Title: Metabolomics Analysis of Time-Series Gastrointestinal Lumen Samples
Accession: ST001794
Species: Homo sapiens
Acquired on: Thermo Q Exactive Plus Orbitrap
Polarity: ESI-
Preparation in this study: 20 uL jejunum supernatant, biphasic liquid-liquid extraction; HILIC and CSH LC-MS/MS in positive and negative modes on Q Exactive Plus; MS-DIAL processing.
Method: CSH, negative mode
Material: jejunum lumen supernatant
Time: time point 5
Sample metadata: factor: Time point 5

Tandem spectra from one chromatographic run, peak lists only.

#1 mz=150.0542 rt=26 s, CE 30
ions <- data.frame(mz_array = c(107.036, 108.044, 150.054),
  intensity_array = c(46, 5, 100))

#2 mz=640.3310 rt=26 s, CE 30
ions <- data.frame(mz_array = c(74.023, 448.304),
  intensity_array = c(9, 100))

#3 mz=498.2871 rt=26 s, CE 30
ions <- data.frame(mz_array = c(498.064, 498.113, 498.151, 498.287, 498.425, 498.461),
  intensity_array = c(1, 1, 1, 100, 1, 1))

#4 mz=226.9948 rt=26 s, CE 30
ions <- data.frame(mz_array = c(71.012, 99.007, 111.007, 112.986, 129.018, 137.021, 142.997, 173.008, 187.040, 207.047),
  intensity_array = c(23, 91, 48, 100, 28, 31, 14, 26, 55, 82))

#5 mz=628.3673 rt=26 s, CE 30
ions <- data.frame(mz_array = c(74.023, 448.304),
  intensity_array = c(14, 100))

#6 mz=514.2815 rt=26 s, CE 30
ions <- data.frame(mz_array = c(128.567, 514.282),
  intensity_array = c(1, 100))

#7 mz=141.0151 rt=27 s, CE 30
ions <- data.frame(mz_array = c(75.999, 84.941, 87.877, 90.890, 104.120, 130.061, 130.846, 133.098, 138.120),
  intensity_array = c(93, 100, 72, 80, 63, 82, 69, 85, 90))

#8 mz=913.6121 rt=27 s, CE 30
ions <- data.frame(mz_array = c(74.023, 448.304, 464.299),
  intensity_array = c(9, 13, 100))

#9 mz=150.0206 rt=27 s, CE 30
ions <- data.frame(mz_array = c(107.036, 108.044),
  intensity_array = c(100, 12))

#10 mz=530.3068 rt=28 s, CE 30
ions <- data.frame(mz_array = c(74.023, 448.304, 452.275, 470.286, 530.307),
  intensity_array = c(22, 100, 6, 18, 16))

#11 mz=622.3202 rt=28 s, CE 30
ions <- data.frame(mz_array = c(74.023, 142.997, 448.305),
  intensity_array = c(11, 10, 100))

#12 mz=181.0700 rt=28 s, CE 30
ions <- data.frame(mz_array = c(71.012, 73.028, 85.028, 89.023, 97.028, 101.023, 113.022, 119.033, 163.060, 181.070),
  intensity_array = c(51, 18, 8, 32, 5, 57, 7, 6, 8, 100))

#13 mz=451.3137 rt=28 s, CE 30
ions <- data.frame(mz_array = c(74.023, 75.026, 76.027, 407.325, 451.314),
  intensity_array = c(17, 3, 4, 1, 100))

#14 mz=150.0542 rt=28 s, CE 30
ions <- data.frame(mz_array = c(107.036, 108.044, 150.054),
  intensity_array = c(46, 5, 100))

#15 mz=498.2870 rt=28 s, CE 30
ions <- data.frame(mz_array = c(124.568, 196.818, 498.287),
  intensity_array = c(1, 1, 100))

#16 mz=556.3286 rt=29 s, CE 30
ions <- data.frame(mz_array = c(139.078, 139.091, 556.328),
  intensity_array = c(1, 1, 100))

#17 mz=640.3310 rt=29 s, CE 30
ions <- data.frame(mz_array = c(74.023, 448.304),
  intensity_array = c(9, 100))

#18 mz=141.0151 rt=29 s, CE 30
ions <- data.frame(mz_array = c(76.611, 89.068, 107.698),
  intensity_array = c(100, 94, 88))

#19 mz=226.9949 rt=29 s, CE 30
ions <- data.frame(mz_array = c(71.012, 83.012, 85.028, 99.007, 111.007, 112.986, 129.018, 142.997, 173.007, 226.995),
  intensity_array = c(18, 12, 14, 81, 48, 100, 29, 12, 24, 11))

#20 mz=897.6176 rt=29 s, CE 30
ions <- data.frame(mz_array = c(74.023, 82.113, 236.116, 409.404, 448.304, 489.743),
  intensity_array = c(5, 5, 5, 5, 100, 5))

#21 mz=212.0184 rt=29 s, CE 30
ions <- data.frame(mz_array = c(92.049, 134.026, 136.042, 141.000, 146.096, 148.111, 156.011),
  intensity_array = c(29, 7, 24, 33, 50, 100, 24))

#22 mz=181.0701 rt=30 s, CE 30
ions <- data.frame(mz_array = c(71.012, 73.028, 85.028, 89.023, 97.028, 101.023, 113.023, 119.033, 163.059, 181.070),
  intensity_array = c(52, 18, 10, 31, 5, 59, 8, 6, 8, 100))

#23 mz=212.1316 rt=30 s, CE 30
ions <- data.frame(mz_array = c(92.049, 134.026, 136.042, 141.000, 146.096, 148.111, 156.011),
  intensity_array = c(31, 6, 21, 32, 47, 100, 20))

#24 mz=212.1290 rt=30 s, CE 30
ions <- data.frame(mz_array = c(92.049, 134.026, 136.042, 141.000, 146.096, 148.111, 156.011),
  intensity_array = c(32, 5, 24, 36, 50, 100, 21))

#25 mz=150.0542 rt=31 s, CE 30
ions <- data.frame(mz_array = c(107.036, 108.044, 150.054),
  intensity_array = c(41, 5, 100))

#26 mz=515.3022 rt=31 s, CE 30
ions <- data.frame(mz_array = c(96.959, 128.833, 515.302),
  intensity_array = c(1, 1, 100))

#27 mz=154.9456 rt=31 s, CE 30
ions <- data.frame(mz_array = c(72.991, 92.078, 131.991, 154.946),
  intensity_array = c(2, 1, 1, 100))

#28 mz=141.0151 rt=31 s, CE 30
ions <- data.frame(mz_array = c(98.175, 117.524, 132.149),
  intensity_array = c(100, 90, 96))

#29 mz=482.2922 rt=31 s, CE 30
ions <- data.frame(mz_array = c(482.123, 482.292, 482.419, 482.451),
  intensity_array = c(1, 100, 1, 1))

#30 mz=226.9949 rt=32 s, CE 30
ions <- data.frame(mz_array = c(71.012, 83.012, 85.028, 99.007, 111.007, 112.986, 129.018, 142.997, 173.008, 226.995),
  intensity_array = c(20, 11, 15, 87, 49, 100, 29, 14, 26, 12))

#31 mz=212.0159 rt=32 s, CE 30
ions <- data.frame(mz_array = c(92.049, 134.027, 136.042, 141.000, 146.096, 148.111, 156.011),
  intensity_array = c(34, 6, 22, 34, 50, 100, 21))

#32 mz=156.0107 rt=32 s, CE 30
ions <- data.frame(mz_array = c(79.979, 92.049, 156.011),
  intensity_array = c(2, 47, 100))

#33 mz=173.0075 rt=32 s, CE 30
ions <- data.frame(mz_array = c(71.012, 112.986, 142.997, 154.946),
  intensity_array = c(6, 9, 14, 100))

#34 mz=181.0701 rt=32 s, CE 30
ions <- data.frame(mz_array = c(71.012, 73.028, 85.028, 89.023, 97.028, 101.023, 113.023, 119.033, 163.059, 181.070),
  intensity_array = c(48, 17, 9, 30, 5, 52, 8, 5, 9, 100))

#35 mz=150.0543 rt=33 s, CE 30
ions <- data.frame(mz_array = c(105.953, 107.036, 108.044, 150.054),
  intensity_array = c(2, 43, 4, 100))

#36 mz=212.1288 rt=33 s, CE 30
ions <- data.frame(mz_array = c(92.049, 134.026, 136.042, 141.000, 146.096, 148.111, 156.011),
  intensity_array = c(32, 7, 20, 35, 51, 100, 20))

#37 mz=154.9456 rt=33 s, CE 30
ions <- data.frame(mz_array = c(72.991, 154.946),
  intensity_array = c(1, 100))

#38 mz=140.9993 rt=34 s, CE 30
ions <- data.frame(mz_array = c(74.076, 76.916, 83.044, 88.986, 95.131, 106.016, 110.094, 116.028, 121.045, 131.011),
  intensity_array = c(88, 76, 77, 69, 86, 77, 100, 80, 86, 87))

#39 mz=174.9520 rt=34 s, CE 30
ions <- data.frame(mz_array = c(154.946, 156.941, 172.956, 174.952),
  intensity_array = c(100, 58, 15, 21))

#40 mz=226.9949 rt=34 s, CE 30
ions <- data.frame(mz_array = c(71.012, 83.012, 85.028, 99.007, 111.007, 112.986, 129.018, 142.997, 173.008, 226.995),
  intensity_array = c(20, 12, 13, 82, 50, 100, 28, 12, 24, 13))

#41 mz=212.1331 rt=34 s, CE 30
ions <- data.frame(mz_array = c(92.049, 134.026, 136.042, 141.000, 146.096, 148.111, 156.011, 212.135),
  intensity_array = c(33, 6, 27, 36, 49, 100, 24, 8))

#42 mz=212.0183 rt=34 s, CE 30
ions <- data.frame(mz_array = c(92.049, 134.026, 136.042, 141.000, 146.096, 148.111, 156.011),
  intensity_array = c(32, 9, 29, 40, 51, 100, 23))

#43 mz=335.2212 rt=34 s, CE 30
ions <- data.frame(mz_array = c(161.023, 173.023, 189.017, 190.026, 191.033, 201.182, 217.013, 291.231, 317.027, 335.221),
  intensity_array = c(6, 5, 8, 2, 36, 3, 9, 11, 5, 100))

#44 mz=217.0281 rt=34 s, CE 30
ions <- data.frame(mz_array = c(71.012, 89.023, 156.942, 174.991, 181.070, 196.919, 196.942, 196.993),
  intensity_array = c(8, 10, 11, 100, 22, 5, 8, 8))

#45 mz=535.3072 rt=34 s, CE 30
ions <- data.frame(mz_array = c(96.958, 133.823, 535.307),
  intensity_array = c(1, 1, 100))

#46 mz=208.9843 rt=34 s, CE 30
ions <- data.frame(mz_array = c(99.007, 112.986, 142.997, 154.945, 172.957, 173.007),
  intensity_array = c(5, 23, 100, 5, 10, 25))

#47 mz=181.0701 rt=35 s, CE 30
ions <- data.frame(mz_array = c(71.012, 73.028, 85.028, 89.023, 98.970, 101.023, 113.022, 119.033, 163.059, 181.070),
  intensity_array = c(52, 18, 10, 32, 7, 55, 8, 7, 8, 100))

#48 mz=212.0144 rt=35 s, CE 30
ions <- data.frame(mz_array = c(92.049, 134.027, 136.042, 141.000, 146.096, 148.111, 156.011),
  intensity_array = c(35, 5, 25, 37, 53, 100, 25))

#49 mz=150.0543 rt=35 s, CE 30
ions <- data.frame(mz_array = c(105.953, 107.036, 108.044, 114.934, 150.054),
  intensity_array = c(2, 43, 5, 2, 100))

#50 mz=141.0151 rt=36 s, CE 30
ions <- data.frame(mz_array = c(74.248, 83.012, 98.324),
  intensity_array = c(88, 100, 88))

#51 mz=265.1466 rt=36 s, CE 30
ions <- data.frame(mz_array = c(96.958, 265.147),
  intensity_array = c(40, 100))

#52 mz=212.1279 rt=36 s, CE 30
ions <- data.frame(mz_array = c(92.049, 134.027, 136.042, 141.000, 146.096, 148.111, 156.011),
  intensity_array = c(34, 5, 24, 33, 52, 100, 24))

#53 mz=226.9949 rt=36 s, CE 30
ions <- data.frame(mz_array = c(71.012, 83.012, 85.028, 99.007, 111.007, 112.986, 129.018, 142.997, 173.008, 226.995),
  intensity_array = c(20, 13, 14, 80, 47, 100, 30, 14, 25, 10))

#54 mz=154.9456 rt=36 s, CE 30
ions <- data.frame(mz_array = c(86.953, 154.946),
  intensity_array = c(1, 100))

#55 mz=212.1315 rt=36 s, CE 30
ions <- data.frame(mz_array = c(92.049, 134.026, 136.042, 141.000, 146.096, 148.111, 156.011),
  intensity_array = c(37, 6, 23, 37, 54, 100, 23))

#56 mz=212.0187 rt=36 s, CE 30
ions <- data.frame(mz_array = c(92.049, 136.042, 141.000, 146.096, 148.111, 156.011),
  intensity_array = c(31, 21, 32, 48, 100, 20))

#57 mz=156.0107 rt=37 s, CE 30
ions <- data.frame(mz_array = c(79.980, 92.049, 156.011),
  intensity_array = c(4, 49, 100))

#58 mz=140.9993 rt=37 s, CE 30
ions <- data.frame(mz_array = c(83.751, 93.337, 125.659),
  intensity_array = c(100, 90, 98))

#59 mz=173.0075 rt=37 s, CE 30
ions <- data.frame(mz_array = c(142.997, 154.946),
  intensity_array = c(5, 100))

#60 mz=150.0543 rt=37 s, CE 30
ions <- data.frame(mz_array = c(105.953, 107.036, 108.044, 114.934, 150.054),
  intensity_array = c(3, 43, 5, 3, 100))

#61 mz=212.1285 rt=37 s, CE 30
ions <- data.frame(mz_array = c(92.049, 134.026, 136.042, 141.000, 146.096, 148.111, 156.011),
  intensity_array = c(31, 6, 25, 35, 51, 100, 27))

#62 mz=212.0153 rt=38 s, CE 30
ions <- data.frame(mz_array = c(92.049, 134.026, 136.042, 141.000, 146.096, 148.111, 156.011, 212.013),
  intensity_array = c(28, 6, 24, 36, 49, 100, 23, 7))

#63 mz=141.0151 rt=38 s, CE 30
ions <- data.frame(mz_array = c(109.484, 127.031, 134.269, 141.019),
  intensity_array = c(65, 67, 72, 100))

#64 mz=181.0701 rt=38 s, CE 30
ions <- data.frame(mz_array = c(71.012, 73.028, 85.028, 89.023, 98.970, 101.023, 113.023, 160.932, 163.059, 181.070),
  intensity_array = c(50, 17, 8, 31, 6, 63, 9, 5, 9, 100))

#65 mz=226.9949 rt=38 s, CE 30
ions <- data.frame(mz_array = c(71.012, 83.012, 85.028, 99.007, 111.007, 112.986, 129.018, 142.997, 173.007, 226.995),
  intensity_array = c(21, 14, 15, 84, 46, 100, 32, 14, 25, 12))

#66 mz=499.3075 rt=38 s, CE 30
ions <- data.frame(mz_array = c(96.958, 124.833, 152.121, 201.254, 499.307),
  intensity_array = c(1, 1, 1, 1, 100))

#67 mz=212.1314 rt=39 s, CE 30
ions <- data.frame(mz_array = c(92.049, 134.026, 136.042, 141.000, 146.096, 148.111, 156.011),
  intensity_array = c(29, 5, 25, 36, 45, 100, 20))

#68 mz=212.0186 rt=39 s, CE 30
ions <- data.frame(mz_array = c(92.049, 93.033, 134.027, 136.042, 141.000, 146.096, 148.111, 156.011),
  intensity_array = c(29, 5, 5, 25, 30, 46, 100, 21))

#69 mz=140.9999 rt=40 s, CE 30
ions <- data.frame(mz_array = c(70.202, 88.631, 100.848, 113.570, 117.551, 121.529),
  intensity_array = c(100, 89, 92, 86, 91, 92))

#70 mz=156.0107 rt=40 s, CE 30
ions <- data.frame(mz_array = c(78.972, 92.049, 156.011),
  intensity_array = c(2, 47, 100))

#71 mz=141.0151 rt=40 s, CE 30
ions <- data.frame(mz_array = c(77.828, 111.314, 122.131, 122.587, 141.019),
  intensity_array = c(64, 75, 64, 64, 100))

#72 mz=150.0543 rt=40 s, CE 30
ions <- data.frame(mz_array = c(105.953, 107.036, 108.044, 114.934, 150.054),
  intensity_array = c(3, 44, 5, 2, 100))

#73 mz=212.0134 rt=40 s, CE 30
ions <- data.frame(mz_array = c(92.049, 134.026, 136.042, 141.000, 146.096, 148.111, 156.011),
  intensity_array = c(35, 5, 21, 33, 44, 100, 20))

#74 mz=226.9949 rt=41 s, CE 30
ions <- data.frame(mz_array = c(71.012, 83.012, 85.028, 99.007, 111.007, 112.986, 129.017, 142.997, 173.007, 226.995),
  intensity_array = c(21, 12, 16, 83, 54, 100, 35, 17, 29, 11))

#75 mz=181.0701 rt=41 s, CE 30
ions <- data.frame(mz_array = c(71.012, 73.028, 85.027, 89.023, 98.970, 101.023, 113.023, 160.933, 163.059, 181.070),
  intensity_array = c(57, 16, 7, 31, 13, 56, 8, 10, 8, 100))

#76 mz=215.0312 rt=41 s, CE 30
ions <- data.frame(mz_array = c(71.012, 89.022, 93.052, 143.999, 147.099, 149.115, 154.945, 172.956, 196.992, 200.816),
  intensity_array = c(19, 25, 7, 7, 29, 59, 100, 15, 13, 6))

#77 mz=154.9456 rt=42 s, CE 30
ions <- data.frame(mz_array = c(72.991, 97.135, 154.946),
  intensity_array = c(1, 1, 100))

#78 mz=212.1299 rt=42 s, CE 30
ions <- data.frame(mz_array = c(92.049, 134.027, 136.042, 141.000, 146.096, 148.111, 156.011, 212.132),
  intensity_array = c(34, 7, 23, 36, 46, 100, 25, 7))

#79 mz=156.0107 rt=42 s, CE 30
ions <- data.frame(mz_array = c(78.971, 79.979, 92.049, 156.011),
  intensity_array = c(2, 4, 46, 100))

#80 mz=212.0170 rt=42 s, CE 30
ions <- data.frame(mz_array = c(92.049, 134.027, 136.042, 141.000, 146.096, 148.111, 156.011),
  intensity_array = c(33, 5, 24, 37, 48, 100, 20))

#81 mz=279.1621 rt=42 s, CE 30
ions <- data.frame(mz_array = c(96.958, 166.019, 176.928, 196.934, 205.052, 279.162),
  intensity_array = c(30, 1, 3, 3, 1, 100))

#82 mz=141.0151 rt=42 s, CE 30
ions <- data.frame(mz_array = c(82.267, 90.302, 123.862, 141.019),
  intensity_array = c(52, 55, 56, 100))

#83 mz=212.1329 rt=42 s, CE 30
ions <- data.frame(mz_array = c(92.049, 136.042, 141.000, 146.096, 148.111, 156.011),
  intensity_array = c(33, 25, 33, 47, 100, 25))

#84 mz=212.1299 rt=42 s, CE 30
ions <- data.frame(mz_array = c(92.049, 134.026, 136.042, 141.000, 146.096, 148.111, 156.011),
  intensity_array = c(33, 6, 24, 31, 49, 100, 20))

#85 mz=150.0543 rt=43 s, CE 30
ions <- data.frame(mz_array = c(105.953, 107.036, 108.044, 114.934, 150.054),
  intensity_array = c(3, 41, 5, 3, 100))

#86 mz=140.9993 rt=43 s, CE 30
ions <- data.frame(mz_array = c(70.874, 72.850, 73.794, 78.598, 81.819, 115.646, 130.140),
  intensity_array = c(83, 97, 77, 100, 92, 84, 95))

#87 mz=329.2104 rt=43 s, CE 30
ions <- data.frame(mz_array = c(203.181, 279.316, 329.211),
  intensity_array = c(2, 1, 100))

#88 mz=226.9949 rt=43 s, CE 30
ions <- data.frame(mz_array = c(71.012, 83.012, 85.028, 99.007, 111.007, 112.986, 129.017, 142.996, 173.007, 226.995),
  intensity_array = c(18, 9, 15, 77, 50, 100, 29, 11, 25, 13))

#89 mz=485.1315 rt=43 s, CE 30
ions <- data.frame(mz_array = c(311.167),
  intensity_array = c(100))

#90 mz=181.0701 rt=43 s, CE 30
ions <- data.frame(mz_array = c(71.012, 73.028, 85.028, 89.023, 98.970, 101.023, 119.033, 160.934, 163.059, 181.070),
  intensity_array = c(47, 17, 11, 30, 16, 47, 4, 18, 5, 100))

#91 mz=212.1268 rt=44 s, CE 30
ions <- data.frame(mz_array = c(92.049, 134.027, 136.042, 141.000, 146.096, 148.111, 156.011, 212.123),
  intensity_array = c(31, 6, 24, 34, 47, 100, 21, 12))

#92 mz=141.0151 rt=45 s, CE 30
ions <- data.frame(mz_array = c(75.078, 76.905, 86.904, 87.886, 100.007, 127.932, 130.021, 134.163, 136.078, 136.870),
  intensity_array = c(84, 83, 83, 100, 97, 100, 91, 84, 89, 90))

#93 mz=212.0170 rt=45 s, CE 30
ions <- data.frame(mz_array = c(92.049, 134.027, 136.042, 141.000, 146.096, 148.111, 156.011),
  intensity_array = c(30, 5, 23, 32, 47, 100, 21))

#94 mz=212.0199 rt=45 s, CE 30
ions <- data.frame(mz_array = c(92.049, 134.026, 136.042, 141.000, 146.096, 148.111, 156.011),
  intensity_array = c(33, 5, 21, 35, 45, 100, 21))

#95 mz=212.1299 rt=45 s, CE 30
ions <- data.frame(mz_array = c(92.049, 136.042, 141.000, 146.096, 148.111, 156.011, 212.133),
  intensity_array = c(33, 24, 35, 49, 100, 24, 7))

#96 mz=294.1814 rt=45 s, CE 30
ions <- data.frame(mz_array = c(96.958, 97.958, 235.170, 236.172, 276.204, 294.181),
  intensity_array = c(30, 1, 2, 9, 9, 100))

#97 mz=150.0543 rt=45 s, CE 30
ions <- data.frame(mz_array = c(105.953, 107.036, 108.044, 114.935, 150.054),
  intensity_array = c(2, 39, 4, 2, 100))

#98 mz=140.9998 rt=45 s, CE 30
ions <- data.frame(mz_array = c(97.132, 114.732, 136.742),
  intensity_array = c(93, 100, 85))

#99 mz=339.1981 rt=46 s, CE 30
ions <- data.frame(mz_array = c(183.011, 339.198),
  intensity_array = c(3, 100))

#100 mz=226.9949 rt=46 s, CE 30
ions <- data.frame(mz_array = c(71.012, 83.012, 85.028, 99.007, 111.007, 112.986, 129.017, 142.997, 173.008, 226.995),
  intensity_array = c(20, 12, 17, 82, 55, 100, 33, 12, 26, 14))

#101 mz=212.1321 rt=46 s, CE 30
ions <- data.frame(mz_array = c(92.049, 134.026, 136.042, 141.000, 146.096, 148.111, 156.011),
  intensity_array = c(28, 5, 19, 32, 44, 100, 22))

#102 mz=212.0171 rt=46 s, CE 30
ions <- data.frame(mz_array = c(92.049, 134.026, 136.042, 141.000, 146.096, 148.111, 156.011),
  intensity_array = c(33, 5, 24, 35, 51, 100, 20))

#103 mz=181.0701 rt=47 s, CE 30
ions <- data.frame(mz_array = c(71.012, 73.028, 85.028, 89.023, 98.970, 101.023, 113.023, 160.933, 163.060, 181.070),
  intensity_array = c(55, 19, 5, 27, 19, 52, 5, 10, 11, 100))

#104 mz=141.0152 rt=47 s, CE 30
ions <- data.frame(mz_array = c(71.922, 75.102, 83.048, 90.954, 98.047, 98.954, 100.082, 124.870, 133.121, 141.019),
  intensity_array = c(49, 52, 52, 57, 46, 52, 51, 47, 56, 100))

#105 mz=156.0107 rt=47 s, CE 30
ions <- data.frame(mz_array = c(78.972, 92.049, 156.011),
  intensity_array = c(4, 50, 100))

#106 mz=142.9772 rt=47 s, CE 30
ions <- data.frame(mz_array = c(86.798, 89.170, 142.977),
  intensity_array = c(20, 22, 100))

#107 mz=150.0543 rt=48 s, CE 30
ions <- data.frame(mz_array = c(105.953, 107.036, 108.044, 114.934, 150.054),
  intensity_array = c(3, 44, 5, 4, 100))

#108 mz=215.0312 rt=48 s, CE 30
ions <- data.frame(mz_array = c(71.012, 89.022, 93.052, 143.999, 147.099, 149.115, 154.946, 159.010, 172.956, 196.993),
  intensity_array = c(5, 12, 4, 5, 19, 42, 100, 5, 17, 6))

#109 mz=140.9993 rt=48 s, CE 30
ions <- data.frame(mz_array = c(70.099, 82.025, 95.480, 116.788, 128.487),
  intensity_array = c(71, 82, 100, 79, 76))

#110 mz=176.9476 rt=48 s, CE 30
ions <- data.frame(mz_array = c(94.979, 156.941, 158.937, 176.947),
  intensity_array = c(10, 100, 8, 20))

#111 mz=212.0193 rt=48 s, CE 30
ions <- data.frame(mz_array = c(92.049, 134.026, 136.042, 141.000, 146.096, 148.111, 156.011),
  intensity_array = c(32, 5, 24, 34, 51, 100, 23))

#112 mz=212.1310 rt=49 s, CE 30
ions <- data.frame(mz_array = c(92.049, 136.042, 141.000, 146.096, 148.111, 156.011),
  intensity_array = c(32, 20, 33, 49, 100, 21))

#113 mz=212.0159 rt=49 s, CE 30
ions <- data.frame(mz_array = c(92.049, 134.026, 136.042, 141.000, 146.096, 148.111, 156.011),
  intensity_array = c(35, 5, 24, 32, 54, 100, 25))

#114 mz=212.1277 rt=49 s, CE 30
ions <- data.frame(mz_array = c(92.049, 134.027, 136.042, 141.000, 146.096, 148.111, 156.011),
  intensity_array = c(29, 5, 23, 32, 46, 100, 22))

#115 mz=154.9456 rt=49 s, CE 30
ions <- data.frame(mz_array = c(72.991, 154.946),
  intensity_array = c(1, 100))

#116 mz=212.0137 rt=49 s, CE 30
ions <- data.frame(mz_array = c(92.049, 134.027, 136.042, 141.000, 146.096, 148.111, 156.011),
  intensity_array = c(33, 4, 20, 29, 45, 100, 20))

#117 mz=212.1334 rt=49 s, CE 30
ions <- data.frame(mz_array = c(92.049, 136.042, 141.000, 146.096, 148.111, 156.010),
  intensity_array = c(30, 24, 34, 44, 100, 17))

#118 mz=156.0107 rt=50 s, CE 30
ions <- data.frame(mz_array = c(79.979, 92.049, 156.011),
  intensity_array = c(4, 51, 100))
